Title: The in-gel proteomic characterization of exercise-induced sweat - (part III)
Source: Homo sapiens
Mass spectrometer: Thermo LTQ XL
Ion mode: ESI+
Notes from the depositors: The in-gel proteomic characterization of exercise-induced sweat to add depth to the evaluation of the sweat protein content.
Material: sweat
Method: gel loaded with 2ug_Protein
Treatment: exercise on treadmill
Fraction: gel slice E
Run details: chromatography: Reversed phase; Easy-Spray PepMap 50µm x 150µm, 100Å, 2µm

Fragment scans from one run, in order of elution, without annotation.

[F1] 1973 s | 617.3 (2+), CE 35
246.2 24
274.1 15
301.2 47
345.2 44
464.2 14
608.4 45
726.4 27
889.5 53
933.3 30
960.5 100

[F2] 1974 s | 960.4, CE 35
301.1 100
464.3 27
468.3 14
497.1 31
611.4 51
615.3 18
632.2 16
660.3 34
726.4 16
942.4 24

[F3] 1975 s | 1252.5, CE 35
464.3 22
611.4 38
674.4 24
771.2 21
789.3 79
889.5 25
907.5 34
934.3 33
952.4 100
1234.4 57

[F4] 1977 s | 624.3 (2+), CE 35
260.1 19
288.1 18
301.3 29
345.2 50
359.3 47
605.3 20
726.3 25
889.5 55
947.3 40
960.6 100

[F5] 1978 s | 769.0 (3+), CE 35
529.4 51
692.5 68
706.1 46
715.1 48
727.7 43
877.6 88
915.6 69
1029.1 95
1029.9 100
1040.6 47

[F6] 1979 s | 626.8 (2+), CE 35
265.1 16
293.0 20
301.2 40
464.3 18
527.4 13
726.4 33
789.3 15
889.5 49
952.3 39
960.5 100

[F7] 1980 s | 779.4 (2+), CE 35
458.4 76
573.3 100
760.8 45
761.6 54
769.8 81
830.4 99
967.4 68
985.5 42
1016.5 63
1100.5 49

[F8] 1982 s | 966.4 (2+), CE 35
397.1 23
528.1 19
603.4 45
718.4 21
797.0 51
829.5 33
846.5 27
1160.7 100
1275.7 27
1329.6 59

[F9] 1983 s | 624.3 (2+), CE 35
260.2 19
288.1 17
301.3 39
345.1 57
359.3 39
605.4 32
726.4 19
889.5 52
947.3 21
960.5 100

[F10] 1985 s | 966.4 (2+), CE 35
397.1 30
603.4 52
797.2 67
829.5 39
846.5 32
1160.6 100
1161.7 50
1275.6 28
1329.6 56
1330.6 28

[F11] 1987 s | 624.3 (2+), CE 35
260.1 21
288.1 20
301.2 36
345.1 36
359.4 46
464.3 17
726.4 24
889.5 52
947.4 28
960.5 100

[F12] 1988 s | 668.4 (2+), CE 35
345.3 29
409.3 31
427.4 43
576.5 75
650.6 46
853.5 100
973.6 43
981.6 51
1102.5 38
1129.5 32

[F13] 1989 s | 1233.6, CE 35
464.3 6
605.2 6
611.3 10
655.4 6
752.4 7
770.3 16
915.3 12
933.4 22
1215.7 31
1216.7 100

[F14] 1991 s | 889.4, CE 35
283.2 12
301.2 100
426.1 11
464.2 13
561.2 11
589.3 6
610.8 6
611.4 70
870.9 14
871.7 34

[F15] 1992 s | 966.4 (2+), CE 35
528.1 20
603.4 57
718.4 23
797.1 46
829.5 31
846.5 28
1160.7 100
1161.7 22
1275.7 29
1329.5 65

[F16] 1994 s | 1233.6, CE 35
464.3 7
605.2 7
611.4 12
752.3 7
770.3 15
915.3 12
933.4 20
1214.8 6
1215.7 30
1216.6 100

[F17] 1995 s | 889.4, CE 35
283.2 9
301.1 100
426.3 10
464.3 13
561.4 11
589.1 6
611.3 80
725.3 6
870.4 10
871.5 42

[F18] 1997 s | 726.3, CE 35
283.3 10
301.3 100
446.2 7
464.3 17
611.3 39
707.6 4
708.4 14
709.4 9
717.2 3

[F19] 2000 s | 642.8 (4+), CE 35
301.2 6
557.4 12
611.4 6
612.4 6
726.4 8
735.3 10
741.4 16
773.1 6
779.1 100
840.7 11

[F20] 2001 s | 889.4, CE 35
283.2 13
301.1 100
426.2 8
464.3 16
561.4 9
589.2 7
611.4 72
725.4 5
810.5 5
871.4 37

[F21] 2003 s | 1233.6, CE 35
464.3 7
605.2 7
611.4 13
752.3 9
770.5 11
915.4 11
933.4 22
1215.0 10
1215.9 40
1216.6 100

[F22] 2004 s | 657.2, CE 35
366.1 13
511.1 8
592.8 25
593.5 29
602.2 13
610.9 10
638.6 18
639.5 14
647.7 100
648.5 31

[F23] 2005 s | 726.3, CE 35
283.2 8
301.1 100
426.1 3
446.2 6
464.3 19
611.4 37
707.8 6
708.5 14
709.5 9

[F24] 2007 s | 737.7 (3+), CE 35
403.2 58
663.4 55
710.9 58
726.3 53
766.5 50
791.5 49
878.5 42
896.3 43
904.9 58
1033.3 100

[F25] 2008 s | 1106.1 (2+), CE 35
878.5 63
956.8 54
991.5 52
1088.8 52
1091.6 100
1220.6 66
1333.8 95
1432.8 63
1547.8 70
1548.9 54

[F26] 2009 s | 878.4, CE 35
551.4 11
664.4 11
761.5 14
765.4 61
779.4 14
833.6 15
843.5 17
850.5 63
860.5 82
861.5 100

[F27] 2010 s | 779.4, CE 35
480.3 20
551.3 29
647.4 11
664.4 33
666.3 40
734.4 14
744.4 17
751.4 38
761.4 77
762.4 100

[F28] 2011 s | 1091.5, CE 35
403.2 22
663.4 19
840.4 19
857.4 32
874.5 26
911.4 33
928.5 42
945.5 25
1073.7 32
1074.6 100

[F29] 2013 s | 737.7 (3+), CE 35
403.3 54
663.4 53
710.9 52
726.5 59
791.5 44
896.5 38
905.0 49
997.8 53
1024.8 43
1033.3 100

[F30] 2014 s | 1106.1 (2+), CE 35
878.5 56
956.8 54
991.6 52
1091.6 99
1220.7 60
1333.7 100
1334.7 43
1432.8 61
1547.8 73
1548.8 54

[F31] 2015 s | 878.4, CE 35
551.3 12
692.4 9
761.5 14
765.5 46
779.5 14
833.5 14
843.5 15
850.5 57
860.5 91
861.5 100

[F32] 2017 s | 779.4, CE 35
480.3 17
551.3 23
647.4 9
664.3 30
666.4 30
734.4 12
744.4 17
751.5 36
761.4 80
762.4 100

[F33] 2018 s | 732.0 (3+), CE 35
561.0 38
663.6 50
677.4 43
701.9 39
703.9 52
710.1 82
713.3 100
714.3 97
719.7 43
766.3 68

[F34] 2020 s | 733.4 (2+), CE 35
301.2 71
464.3 55
506.2 20
577.3 46
611.3 43
855.4 28
889.4 99
960.5 80
1002.5 36
1165.5 100

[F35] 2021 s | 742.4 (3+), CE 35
417.2 50
530.4 55
677.5 80
711.1 100
731.1 69
766.5 48
805.6 71
848.6 45
878.5 43
905.2 46

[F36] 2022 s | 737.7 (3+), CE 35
403.2 57
710.8 63
726.4 69
766.7 100
878.7 59
896.4 57
905.2 81
1024.8 62
1033.0 65
1033.6 57

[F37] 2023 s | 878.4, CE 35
551.4 11
664.4 12
761.4 13
765.3 57
779.4 13
833.5 14
843.5 15
850.5 64
860.5 86
861.5 100

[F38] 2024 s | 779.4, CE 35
480.3 21
534.3 13
551.3 28
664.3 35
666.4 36
734.5 13
744.4 19
751.4 37
761.5 64
762.4 100

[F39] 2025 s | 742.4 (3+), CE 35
417.3 70
530.4 56
561.0 53
677.5 100
710.9 82
731.1 94
766.7 80
805.5 81
878.5 58
1033.3 96

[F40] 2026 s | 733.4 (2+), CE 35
301.2 66
464.2 50
506.3 22
577.3 45
611.4 44
855.5 28
889.4 99
960.5 78
1002.4 36
1165.5 100

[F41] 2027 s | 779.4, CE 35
480.3 20
551.3 25
664.4 36
666.4 39
734.5 12
744.4 19
751.4 36
760.8 14
761.5 76
762.5 100

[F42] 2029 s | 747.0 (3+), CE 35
544.5 60
575.1 78
691.5 64
711.2 65
729.4 47
735.7 84
905.2 50
919.1 86
1011.8 54
1047.3 100

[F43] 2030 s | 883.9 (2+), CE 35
419.2 21
662.5 29
749.4 100
862.6 18
865.9 48
866.6 36
1000.4 44
1018.5 17
1330.8 18
1348.6 20

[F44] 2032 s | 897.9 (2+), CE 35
447.3 21
633.4 12
690.4 36
777.5 100
880.2 28
1000.3 42
1018.4 16
1087.5 11
1330.5 14
1348.5 12

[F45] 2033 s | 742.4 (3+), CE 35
417.2 72
530.4 88
677.5 83
710.9 97
731.2 100
766.3 68
805.6 86
878.4 74
905.2 92
997.8 63

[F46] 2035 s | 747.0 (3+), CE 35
453.8 32
711.3 42
724.9 39
729.4 100
735.2 26
736.0 26
737.4 35
738.5 26
766.6 24
919.1 25

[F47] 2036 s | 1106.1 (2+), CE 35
1069.5 43
1087.5 100
1088.6 57
1089.5 31
1091.6 50
1220.7 32
1333.7 39
1432.8 34
1547.8 41
1548.8 33

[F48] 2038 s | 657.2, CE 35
593.0 20
594.2 8
602.0 19
603.7 9
610.7 10
621.3 8
624.4 8
638.4 19
639.2 24
647.8 100

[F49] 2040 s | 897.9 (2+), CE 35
447.3 22
633.4 12
690.4 37
777.5 100
880.0 18
1000.4 40
1003.6 12
1018.4 16
1087.5 11
1330.9 14

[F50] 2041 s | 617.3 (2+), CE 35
246.1 26
301.2 42
345.3 38
598.5 26
599.5 34
607.4 26
608.4 70
726.5 26
889.5 60
960.4 100

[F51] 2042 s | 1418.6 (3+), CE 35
1126.6 10
1224.6 31
1321.6 45
1572.7 37
1653.2 13
1653.9 100
1718.4 11
1798.8 10
1799.4 43
1836.4 16

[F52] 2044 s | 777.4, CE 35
447.3 27
586.4 16
633.4 37
715.4 16
741.5 22
742.5 20
746.0 17
758.8 29
759.5 100
760.5 87

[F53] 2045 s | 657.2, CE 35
366.1 20
593.0 35
602.6 11
611.2 13
624.4 24
638.6 19
639.4 16
646.9 10
647.8 100
648.6 19

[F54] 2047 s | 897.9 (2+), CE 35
447.3 20
633.4 14
690.5 40
777.5 100
879.9 22
1000.5 40
1003.6 13
1018.4 18
1087.4 12
1330.5 16

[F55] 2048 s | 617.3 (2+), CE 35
246.1 29
274.2 19
301.2 57
345.2 56
599.3 18
608.5 52
726.5 25
889.5 62
933.3 42
960.6 100

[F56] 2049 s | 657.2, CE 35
204.1 17
366.1 85
593.2 44
602.7 28
610.8 25
635.6 24
638.3 17
639.1 46
647.7 100
648.5 42

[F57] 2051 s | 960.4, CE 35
301.1 100
464.3 20
468.2 14
497.1 27
611.3 50
615.2 16
632.2 18
660.2 27
726.5 14
942.4 22

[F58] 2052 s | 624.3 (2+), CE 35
246.1 36
345.2 78
359.3 31
559.4 63
605.6 100
606.4 79
614.7 72
889.6 28
947.5 31
960.5 87

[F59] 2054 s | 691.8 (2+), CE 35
272.3 33
343.3 34
456.1 24
571.4 34
673.3 22
734.5 53
821.5 100
984.7 71
1099.6 48
1111.4 44

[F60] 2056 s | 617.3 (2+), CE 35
246.2 24
274.2 19
301.3 42
345.2 46
599.3 23
608.2 72
726.4 28
889.6 55
933.3 31
960.4 100
